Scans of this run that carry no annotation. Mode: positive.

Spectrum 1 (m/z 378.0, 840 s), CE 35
LARGE, above 25% of base peak	310.0

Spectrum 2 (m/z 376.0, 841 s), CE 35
LARGE, above 25% of base peak	308.0

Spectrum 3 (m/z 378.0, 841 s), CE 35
LARGE, above 25% of base peak	310.0

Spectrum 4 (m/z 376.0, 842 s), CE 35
LARGE, above 25% of base peak	308.0

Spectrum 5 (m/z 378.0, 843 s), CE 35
LARGE, above 25% of base peak	310.1

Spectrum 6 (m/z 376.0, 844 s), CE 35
LARGE, above 25% of base peak	308.0

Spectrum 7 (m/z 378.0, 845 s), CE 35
LARGE, above 25% of base peak	310.0

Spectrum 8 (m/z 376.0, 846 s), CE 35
LARGE, above 25% of base peak	308.0

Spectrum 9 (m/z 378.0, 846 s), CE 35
LARGE, above 25% of base peak	310.0

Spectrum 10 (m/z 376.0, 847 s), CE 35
LARGE, above 25% of base peak	308.0

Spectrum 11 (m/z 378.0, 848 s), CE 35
LARGE, above 25% of base peak	309.9

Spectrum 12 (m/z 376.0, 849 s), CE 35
LARGE, above 25% of base peak	308.0

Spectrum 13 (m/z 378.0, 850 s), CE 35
LARGE, above 25% of base peak	309.9

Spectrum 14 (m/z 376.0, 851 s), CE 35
LARGE, above 25% of base peak	308.0

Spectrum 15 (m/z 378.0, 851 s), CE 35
LARGE, above 25% of base peak	310.0

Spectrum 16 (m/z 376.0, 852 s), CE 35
LARGE, above 25% of base peak	307.9

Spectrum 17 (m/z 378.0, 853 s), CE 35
LARGE, above 25% of base peak	310.0

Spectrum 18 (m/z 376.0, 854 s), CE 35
LARGE, above 25% of base peak	308.0

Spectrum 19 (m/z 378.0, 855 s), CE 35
LARGE, above 25% of base peak	309.9

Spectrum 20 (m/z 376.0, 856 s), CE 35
LARGE, above 25% of base peak	308.0

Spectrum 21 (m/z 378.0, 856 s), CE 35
LARGE, above 25% of base peak	310.0

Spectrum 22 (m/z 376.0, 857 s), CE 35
LARGE, above 25% of base peak	308.0

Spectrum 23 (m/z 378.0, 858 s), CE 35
LARGE, above 25% of base peak	310.0

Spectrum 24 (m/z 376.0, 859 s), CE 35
LARGE, above 25% of base peak	308.0

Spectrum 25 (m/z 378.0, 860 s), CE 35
LARGE, above 25% of base peak	310.0

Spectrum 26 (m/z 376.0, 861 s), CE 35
LARGE, above 25% of base peak	308.0

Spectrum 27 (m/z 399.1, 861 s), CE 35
LARGE, above 25% of base peak	381.2

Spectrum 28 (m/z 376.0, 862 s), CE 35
LARGE, above 25% of base peak	308.0

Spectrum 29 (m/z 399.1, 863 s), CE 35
LARGE, above 25% of base peak	381.1

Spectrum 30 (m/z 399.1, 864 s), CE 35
LARGE, above 25% of base peak	381.2

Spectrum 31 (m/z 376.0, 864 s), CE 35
LARGE, above 25% of base peak	307.9

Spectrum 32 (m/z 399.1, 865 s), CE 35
LARGE, above 25% of base peak	381.1

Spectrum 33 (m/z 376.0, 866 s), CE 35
LARGE, above 25% of base peak	308.0

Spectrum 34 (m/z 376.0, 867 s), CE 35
LARGE, above 25% of base peak	308.0

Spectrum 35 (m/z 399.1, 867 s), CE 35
LARGE, above 25% of base peak	381.1

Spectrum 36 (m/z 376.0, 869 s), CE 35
LARGE, above 25% of base peak	308.0

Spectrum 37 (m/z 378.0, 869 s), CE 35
LARGE, above 25% of base peak	310.0

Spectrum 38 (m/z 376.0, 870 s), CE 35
LARGE, above 25% of base peak	308.0

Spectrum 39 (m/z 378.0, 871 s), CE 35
LARGE, above 25% of base peak	310.0

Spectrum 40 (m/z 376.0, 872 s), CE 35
LARGE, above 25% of base peak	308.0

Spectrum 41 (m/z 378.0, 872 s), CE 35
LARGE, above 25% of base peak	310.0

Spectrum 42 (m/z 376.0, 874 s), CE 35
LARGE, above 25% of base peak	308.0

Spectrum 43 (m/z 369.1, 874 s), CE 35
LARGE, above 25% of base peak	203.1
SMALL, below 25%	185.1 189.1 207.1

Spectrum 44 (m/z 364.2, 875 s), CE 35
LARGE, above 25% of base peak	149.0 167.1 310.9 328.8
SMALL, below 25%	147.1 283.1 293.1 328.0 346.3

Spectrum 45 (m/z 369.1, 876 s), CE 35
LARGE, above 25% of base peak	203.1
SMALL, below 25%	185.1 207.1

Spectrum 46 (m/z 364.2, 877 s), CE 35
LARGE, above 25% of base peak	149.1 167.1 311.1 328.8
SMALL, below 25%	147.1 283.0 293.1 310.3 328.0 346.0 346.8

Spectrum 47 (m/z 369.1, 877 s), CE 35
LARGE, above 25% of base peak	203.2
SMALL, below 25%	185.1 207.2

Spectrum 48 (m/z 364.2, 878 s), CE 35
LARGE, above 25% of base peak	149.1 167.0 311.0 328.8
SMALL, below 25%	147.1 283.2 293.0 328.0 345.9 346.6

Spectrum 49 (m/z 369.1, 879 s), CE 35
LARGE, above 25% of base peak	203.1
SMALL, below 25%	185.0 207.1

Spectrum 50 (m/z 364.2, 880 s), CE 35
LARGE, above 25% of base peak	149.0 167.0 310.9 328.8
SMALL, below 25%	121.1 123.1 147.1 293.1 328.1 346.0 346.7

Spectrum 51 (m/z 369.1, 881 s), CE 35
LARGE, above 25% of base peak	203.1
SMALL, below 25%	185.1 207.1

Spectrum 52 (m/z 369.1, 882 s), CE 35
LARGE, above 25% of base peak	203.0
SMALL, below 25%	185.1 189.1 207.2

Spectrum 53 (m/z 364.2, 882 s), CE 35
LARGE, above 25% of base peak	149.1 167.0 311.0 328.9
SMALL, below 25%	203.2 283.2 293.1 309.9 318.1 328.1 346.3

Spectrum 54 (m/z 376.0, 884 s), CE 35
LARGE, above 25% of base peak	307.9

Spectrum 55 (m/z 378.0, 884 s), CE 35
LARGE, above 25% of base peak	310.0

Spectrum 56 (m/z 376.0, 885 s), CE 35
LARGE, above 25% of base peak	308.0

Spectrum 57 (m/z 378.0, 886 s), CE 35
LARGE, above 25% of base peak	309.9

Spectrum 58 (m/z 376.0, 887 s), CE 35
LARGE, above 25% of base peak	308.0

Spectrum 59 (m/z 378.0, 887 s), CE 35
LARGE, above 25% of base peak	310.0

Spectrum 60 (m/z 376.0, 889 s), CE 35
LARGE, above 25% of base peak	308.0

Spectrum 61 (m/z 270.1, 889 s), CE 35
LARGE, above 25% of base peak	185.1 243.1

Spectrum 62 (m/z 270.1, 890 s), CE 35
LARGE, above 25% of base peak	185.0 243.2

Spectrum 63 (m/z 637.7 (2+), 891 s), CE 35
LARGE, above 25% of base peak	425.3 507.4
SMALL, below 25%	221.1 349.4 369.5 373.2 391.1 393.2 398.3 399.4 417.3 426.4 476.2 523.3 575.9 595.4 606.3 609.6

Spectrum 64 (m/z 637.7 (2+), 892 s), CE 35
LARGE, above 25% of base peak	295.8 367.0 393.3 398.4 399.1 415.8 425.3 475.1 476.4 507.2 591.1 610.9 619.2
SMALL, below 25%	218.3 410.2 541.9 609.6 620.3

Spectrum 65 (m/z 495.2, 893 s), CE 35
LARGE, above 25% of base peak	248.3 333.2 449.3 478.1
SMALL, below 25%	211.8 284.5 310.4 328.4 346.6 347.4 358.9 366.3 422.2 431.8 460.2 465.1 472.1 477.3

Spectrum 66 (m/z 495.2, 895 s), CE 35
LARGE, above 25% of base peak	333.1 347.3 449.1
SMALL, below 25%	248.0 305.2 309.5 310.3 349.8 362.2 364.1 375.2 393.4 426.3 426.9 436.8 478.1 486.5 488.7

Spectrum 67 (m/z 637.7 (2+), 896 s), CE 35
LARGE, above 25% of base peak	195.3 221.2 319.2 374.1 393.4 399.2 417.2 425.2 426.4 461.5 485.2 502.5 507.3 578.3 591.0 601.1 605.3 609.3

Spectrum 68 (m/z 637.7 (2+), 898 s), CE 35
LARGE, above 25% of base peak	191.9 222.3 397.3 399.6 425.3 426.4 476.1 507.4 589.1 590.9 605.3 621.4
SMALL, below 25%	393.3 416.4 442.2 447.3 504.5 609.6

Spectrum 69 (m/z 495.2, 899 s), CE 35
LARGE, above 25% of base peak	333.3 433.2 449.0 477.8 485.7
SMALL, below 25%	152.2 185.1 324.9 347.3 366.3 410.1 415.1 427.1 435.2 437.1 450.1 475.5 478.5

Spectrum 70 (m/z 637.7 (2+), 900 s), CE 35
LARGE, above 25% of base peak	191.0 221.2 365.1 390.1 393.4 415.4 416.5 425.4 426.2 449.4 463.2 507.6 590.9 592.0 593.4 601.3 605.2 619.2

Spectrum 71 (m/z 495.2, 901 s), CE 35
LARGE, above 25% of base peak	248.1 333.2 347.1 435.2 449.1 477.0
SMALL, below 25%	306.1 348.4 371.4 392.3 427.0 431.2 444.6 450.1 457.5 458.3 466.6 478.3

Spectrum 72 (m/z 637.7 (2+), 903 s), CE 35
LARGE, above 25% of base peak	390.0 393.3 397.5 425.1 590.3 591.1 605.5 618.6
SMALL, below 25%	270.0 319.2 395.2 399.3 417.2 456.4 476.4 592.2 609.2 619.4

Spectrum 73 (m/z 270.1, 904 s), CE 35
LARGE, above 25% of base peak	185.1 243.1

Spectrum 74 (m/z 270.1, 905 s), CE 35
LARGE, above 25% of base peak	185.0 243.1

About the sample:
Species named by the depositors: Hevea brasiliensis
Acquired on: LTQ-FT (Thermo Fisher Scientific)
Sample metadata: organism: Hevea brasiliensis; isolate: KDRI2022_MSR1_SSP002; tissue: leaf
Data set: Hevea brasiliensis leaf metabolite analysis
